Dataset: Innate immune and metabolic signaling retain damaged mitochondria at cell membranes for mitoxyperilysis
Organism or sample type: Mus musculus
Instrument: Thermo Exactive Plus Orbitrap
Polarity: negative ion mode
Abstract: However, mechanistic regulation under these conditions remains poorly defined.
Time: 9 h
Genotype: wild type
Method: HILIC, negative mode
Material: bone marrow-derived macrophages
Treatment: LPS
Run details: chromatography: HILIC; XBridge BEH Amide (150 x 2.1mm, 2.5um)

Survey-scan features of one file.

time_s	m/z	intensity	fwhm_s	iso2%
1386	91.030	2.3e5	53	-
1386	97.041	2.1e5	65	-
1386	125.036	1.9e5	58	-
1386	210.910	1.1e5	123	-
1386	152.047	7.4e4	58	-
1386	119.025	4.3e4	60	-
1386	240.870	3.7e4	165	-
1389	107.025	2.2e5	63	-
1389	82.030	1.9e5	63	-
1389	122.036	1.4e5	60	-
1389	137.036	1.0e5	68	-
1389	139.051	5.1e4	58	-
1391	134.036	9.2e4	63	-
1396	101.036	4.2e4	60	-
1399	212.910	5.1e4	138	-
1401	111.020	2.2e5	68	-
1401	65.014	1.5e5	63	-
1401	110.036	6.2e4	68	-
1401	141.030	6.2e4	70	-
1401	115.051	4.7e4	63	-
1404	86.025	3.8e5	83	-
1404	113.036	2.8e5	60	-
1404	92.025	2.4e5	55	-
1404	95.025	2.3e5	68	-
1404	100.004	1.8e5	73	-
1404	99.020	1.8e5	60	-
1404	102.020	1.7e5	73	-
1404	65.998	1.5e5	63	-
1404	108.020	8.6e4	58	-
1404	123.020	5.9e4	63	-
1404	233.976	5.4e4	178	-
1404	155.046	5.3e4	60	-
1404	138.031	4.9e4	60	-
1404	112.040	4.9e4	95	-
1404	153.031	4.4e4	63	-
1404	87.020	4.3e4	63	-
1404	110.025	4.0e4	68	-
1404	127.015	3.9e4	60	-
1406	231.978	8.1e5	185	-
1406	237.974	3.8e4	180	-
1409	235.979	1.1e5	231	-
1409	129.031	4.7e4	63	-
1416	233.979	1.9e5	241	-
1416	69.009	7.0e4	80	-
1416	115.015	4.3e4	73	-
1419	268.942	4.6e5	272	-
1419	84.009	2.5e5	70	-
1419	230.980	2.1e5	193	-
1419	112.004	8.0e4	257	-
1419	208.931	6.9e4	193	-
1419	208.921	5.9e4	184	-
1419	189.957	5.1e4	161	-
1421	236.971	7.9e5	231	-
1421	249.978	2.6e5	176	-
1426	96.009	3.3e5	616	-
1429	99.028	7.9e4	583	-
1429	134.866	5.7e4	40	-
1431	238.969	8.4e4	236	-
1431	267.945	5.5e4	168	-
1436	132.030	1.3e5	611	-
1442	114.020	3.4e5	1130	-
1442	130.015	5.2e4	164	-
1457	115.004	3.7e4	18	-
1472	115.004	4.4e4	20	-
1520	160.842	7.3e5	23	94
1520	164.836	1.8e5	20	-
1520	257.819	3.8e4	18	-
1550	115.004	4.7e4	20	-
1562	683.270	5.8e5	66	4
1575	103.004	1.9e5	1095	-
1600	115.004	4.5e4	50	-
1610	88.988	4.2e5	269	-
1648	202.029	2.2e5	28	-
1656	178.978	4.1e4	105	-
1666	283.028	1.0e5	138	-
1666	172.994	7.1e4	115	-
1666	157.036	5.1e4	105	-
1668	236.992	1.1e6	133	-
1668	238.990	1.4e5	133	-
1668	178.960	6.0e4	113	-
1678	343.037	1.7e5	88	-
1678	176.981	1.2e5	118	-
1678	217.020	1.1e5	108	17
1678	204.026	7.2e4	108	-
1678	174.002	7.0e4	103	-
1678	301.026	4.2e4	80	-
1678	170.979	3.9e4	103	-
1681	156.999	2.4e5	98	12
1681	203.029	1.7e5	113	-
1681	254.948	1.6e5	133	-
1681	215.005	5.8e4	95	-
1681	159.015	3.9e4	88	-
1683	379.004	1.6e5	88	30
1683	238.981	4.1e4	113	-
1686	187.010	2.1e5	98	-
1686	237.993	1.1e5	113	-
1686	233.015	4.3e4	100	-
1688	345.035	4.3e4	80	-
1688	344.038	4.1e4	75	-
1703	164.836	6.4e4	206	-
1711	162.839	2.6e5	256	-
1718	160.842	2.6e5	329	-
1728	91.004	7.6e4	1017	-
1758	202.029	2.5e5	110	-
1773	88.988	3.8e5	80	-
1783	359.015	1.1e5	156	-
1826	174.993	3.1e5	324	-
1831	202.987	1.3e5	307	-
1831	374.992	1.1e5	211	-
1831	299.006	6.4e4	418	-
1831	219.007	5.2e4	284	-
1836	390.965	3.7e4	458	-
1841	232.998	1.2e5	294	-
1844	192.959	7.0e4	279	-
1856	218.006	3.6e5	289	-
1856	220.996	1.0e5	292	-
1861	189.980	6.7e4	309	-
1874	208.935	6.3e4	705	-
1922	115.004	3.7e4	20	-
1934	115.004	4.0e4	10	-
1957	88.988	4.8e5	287	-
1962	115.004	3.7e4	30	-
1995	99.009	7.2e4	905	-
2025	115.004	4.5e4	25	-
2143	115.004	3.8e4	13	-
2244	88.988	5.0e5	227	-
2244	115.004	4.4e4	60	-
2262	115.004	4.8e4	13	-
2279	115.004	4.5e4	18	-
2332	118.023	4.0e4	785	-
2335	77.013	4.7e4	790	-
2337	149.009	6.8e4	388	-
2337	115.004	4.8e4	15	-
2360	88.988	5.2e5	149	-
2373	129.056	3.2e5	1292	-
2408	115.004	4.5e4	23	-
2415	226.932	6.2e4	511	-
2418	115.004	5.1e4	30	-
2431	103.999	1.5e5	770	-
2453	99.009	7.6e4	270	-
2461	88.988	4.9e5	18	-
2461	268.942	4.8e5	572	-
2461	115.004	4.1e4	23	-
2478	188.949	7.6e4	559	-
2483	88.988	4.5e5	45	-
2486	115.004	4.1e4	43	-
2494	103.040	7.8e4	1327	-
2496	101.024	2.0e5	1272	-
2496	99.009	6.8e4	55	-
2501	207.967	8.7e4	625	-
2504	76.988	1.1e5	23	-
2504	304.909	1.1e5	544	-
2504	105.019	5.3e4	1082	-
2506	103.015	4.6e4	40	-
2509	88.004	2.1e5	45	-
2509	117.056	5.7e4	1104	-
2509	327.181	5.4e4	20	-
2509	239.129	3.7e4	15	-
2511	236.105	6.2e5	10	-
2511	221.155	3.9e5	10	-
2511	90.020	3.3e5	40	-
2511	309.171	3.0e5	10	-
2511	96.009	3.0e5	28	-
2511	251.096	2.8e5	7	-
2511	116.035	2.1e5	20	-
2511	100.004	1.4e5	17	-
2511	220.147	1.4e5	10	-
2511	208.921	6.1e4	526	-
2511	291.160	5.3e4	15	-
2511	87.020	5.0e4	15	-
2511	158.127	4.4e4	25	-
2511	118.015	4.2e4	12	-
2514	171.139	1.0e6	10	-
2514	74.024	5.0e5	20	-
2514	113.036	3.8e5	15	-
2514	84.009	2.5e5	15	-
2514	111.020	2.2e5	15	-
2514	102.020	1.8e5	17	-
2514	125.899	1.5e5	17	-
2514	72.009	1.2e5	22	-
2514	363.221	1.2e5	12	-
2514	227.165	9.1e4	12	-
2514	69.009	8.0e4	12	-
2514	329.233	6.8e4	10	-
2514	229.181	6.5e4	10	-
2514	285.207	6.3e4	20	-
2514	129.031	6.1e4	15	-
2514	215.165	6.1e4	12	-
2514	283.191	4.0e4	17	-
2514	115.015	3.8e4	12	-
2516	86.025	5.3e5	17	-
2516	95.025	3.0e5	15	-
2516	92.025	2.7e5	15	-
2516	185.155	2.4e5	10	-
2516	107.025	2.1e5	12	-
2516	125.036	1.9e5	15	-
2516	313.238	1.8e5	12	-
2516	65.014	1.8e5	15	-
2516	99.020	1.6e5	15	-
2516	65.998	1.6e5	15	-
2516	243.196	1.0e5	10	-
2516	241.181	9.7e4	10	-
2516	137.036	9.4e4	12	-
2516	108.020	8.1e4	17	-
2516	141.031	6.8e4	12	-
2516	152.047	6.4e4	12	-
2516	311.223	6.0e4	12	-
2516	140.047	5.9e4	12	-
2516	255.196	5.9e4	12	-
2516	101.036	5.6e4	15	-
2516	155.046	5.4e4	15	-
2516	123.020	5.1e4	12	-
2516	138.031	4.8e4	12	-
2519	109.041	7.3e5	15	-
2519	213.186	7.1e5	10	-
2519	265.148	6.9e5	7	-
2519	269.212	4.2e5	10	-
2519	271.228	3.9e5	10	-
2519	97.041	3.4e5	12	-
2519	91.030	3.0e5	12	-
2519	82.030	2.4e5	12	-
2519	297.153	2.3e5	7	-
2519	116.935	2.3e5	12	-
2519	122.036	1.7e5	12	-
2519	136.052	1.6e5	12	-
2519	134.036	1.3e5	12	-
2519	295.228	1.3e5	10	-
2519	138.020	1.2e5	10	-
2519	148.052	1.1e5	12	-
2519	315.254	9.6e4	10	-
2519	121.041	9.3e4	12	-
2519	174.947	9.0e4	25	-
2519	127.051	8.7e4	12	-
2519	124.052	8.0e4	12	-
2519	110.036	7.8e4	12	-
2519	283.228	7.7e4	12	-
2519	277.144	7.2e4	10	-
2519	139.051	6.5e4	12	-
2519	257.212	6.5e4	12	-
2519	115.051	6.2e4	15	-
2519	361.205	6.1e4	10	-
2519	164.047	5.4e4	12	-
2519	112.040	4.7e4	27	-
2519	225.186	4.7e4	10	-
2519	119.025	4.1e4	12	-
2519	166.062	4.1e4	12	-
2519	150.067	4.1e4	12	-
2519	98.036	3.8e4	17	-
2521	241.217	9.8e5	10	-
2521	325.184	9.1e5	10	-
2521	166.984	8.8e5	75	-
2521	311.169	7.4e5	10	-
2521	106.041	7.0e5	15	-
2521	297.243	6.3e5	10	-
2521	339.200	4.7e5	7	-
2521	114.936	4.1e5	12	-
2521	299.259	2.2e5	10	-
2521	253.217	2.2e5	7	-
2521	377.237	2.1e5	10	-
2521	151.040	1.2e5	15	-
2521	239.059	1.2e5	7	-
2521	239.970	9.6e4	12	-
2521	267.233	7.7e4	10	-
2521	132.057	7.5e4	12	-
2521	250.145	6.7e4	10	-
2521	130.041	6.3e4	15	-
2521	241.968	4.7e4	10	-
2521	279.233	4.5e4	10	-
2521	123.056	4.5e4	15	-
2521	327.254	4.5e4	12	-
2521	168.981	4.3e4	70	-
2521	120.057	4.0e4	12	-
2521	136.017	3.9e4	10	-
2521	118.041	3.7e4	10	-
2521	369.301	3.7e4	10	-
2524	416.022	9.5e5	10	-
2524	281.248	4.6e5	12	-
2524	269.248	2.5e5	12	-
2524	227.005	1.2e5	67	-
2524	351.221	8.8e4	12	-
2524	341.270	8.5e4	15	-
2524	473.283	7.5e4	10	-
2524	223.028	7.0e4	10	-
2524	167.983	6.0e4	65	-
2524	297.280	4.7e4	15	-
2526	352.213	2.1e5	10	-
2526	221.155	1.3e5	10	-
2526	235.121	1.2e5	10	-
2526	196.984	1.0e5	10	-
2526	208.098	6.6e4	10	-
2526	295.264	3.8e4	15	-
2526	292.192	3.7e4	10	-
2528	233.155	3.7e5	12	-
2528	274.181	3.3e5	10	-
2528	162.893	7.6e4	77	-
2528	428.874	5.6e4	10	-
2528	159.894	4.9e4	75	-
2528	154.062	4.6e4	22	-
2528	207.139	3.9e4	12	-
2531	215.051	2.2e5	10	-
2531	233.028	1.3e5	12	-
2531	206.155	9.0e4	10	-
2531	470.254	7.5e4	40	-
2531	138.965	4.5e4	145	-
2531	207.150	4.1e4	10	-
2533	482.254	1.3e5	45	-
2533	205.160	8.2e4	15	-
2533	471.262	6.3e4	20	-
2533	144.045	4.6e4	15	-
2533	481.246	3.8e4	40	-
2533	169.066	3.7e4	12	-
2536	225.796	8.3e5	65	-
2536	172.958	7.4e5	702	-
2536	245.845	4.3e5	47	108
2536	238.877	1.1e5	45	-
2536	312.731	9.2e4	55	-
2536	269.889	7.8e4	37	-
2536	271.887	7.7e4	35	-
2536	307.077	7.5e4	17	-
2536	221.031	5.4e4	90	-
2536	174.955	3.9e4	493	-
2536	258.052	3.7e4	10	-
2538	391.289	6.2e5	17	-
2538	196.994	3.0e5	72	-
2538	154.947	2.8e5	528	-
2538	249.840	1.3e5	50	-
2538	236.879	1.2e5	42	-
2538	289.087	6.0e4	20	-
2538	232.764	5.4e4	57	-
2538	173.957	5.4e4	438	-
2538	238.870	4.6e4	55	-
2538	234.872	4.1e4	60	-
2538	237.871	3.8e4	65	-
2538	334.778	3.6e4	27	-
2541	232.925	8.1e4	87	-
2541	240.871	5.9e4	67	-
2541	256.961	5.2e4	120	-
2541	336.776	4.9e4	37	-
2541	160.893	4.9e4	85	-
2541	230.766	4.6e4	52	-
2541	234.761	4.3e4	40	-
2543	138.860	1.5e5	100	-
2543	220.971	8.8e4	57	-
2543	314.729	6.8e4	45	-
2543	310.733	5.6e4	45	-
2543	156.895	4.1e4	62	-
2543	306.076	3.9e4	85	-
2546	208.935	9.3e4	62	-
2551	465.307	3.9e5	25	6
2553	106.041	1.7e5	12	-
2553	441.263	4.9e4	22	-
2553	210.932	4.3e4	60	-
2556	94.981	8.0e5	125	-
2558	843.994	1.1e5	40	-
2558	788.548	8.9e4	136	17
2561	813.981	1.1e5	48	-
2566	236.177	6.5e4	12	-
2568	158.847	1.3e5	70	-
2568	844.997	5.9e4	43	-
2571	166.833	5.8e4	70	-
2571	161.843	4.9e4	75	-
2573	76.970	1.2e5	93	-
2576	164.836	7.8e5	75	-
2578	163.840	4.0e4	75	-
2583	193.171	4.0e4	13	-
2593	710.317	3.7e4	45	-
2596	185.866	6.3e4	68	-
2599	191.855	1.1e5	65	-
2601	145.862	4.3e4	63	-
2606	738.348	6.1e4	45	-
2609	189.858	9.1e5	68	-
2609	143.865	3.9e5	65	-
2611	141.868	6.5e5	70	-
2611	168.887	6.5e4	50	-
2611	216.877	6.2e4	45	-
2616	214.880	2.4e5	45	-
2619	766.381	7.3e4	53	-
2621	243.899	2.2e5	48	-
2621	216.880	5.6e4	60	-
2624	245.895	7.8e4	50	-
2631	255.822	1.8e5	68	-
2639	257.819	1.9e5	68	-
2639	259.816	6.3e4	68	-
2659	197.808	2.0e5	76	-
2659	195.811	1.5e5	78	-
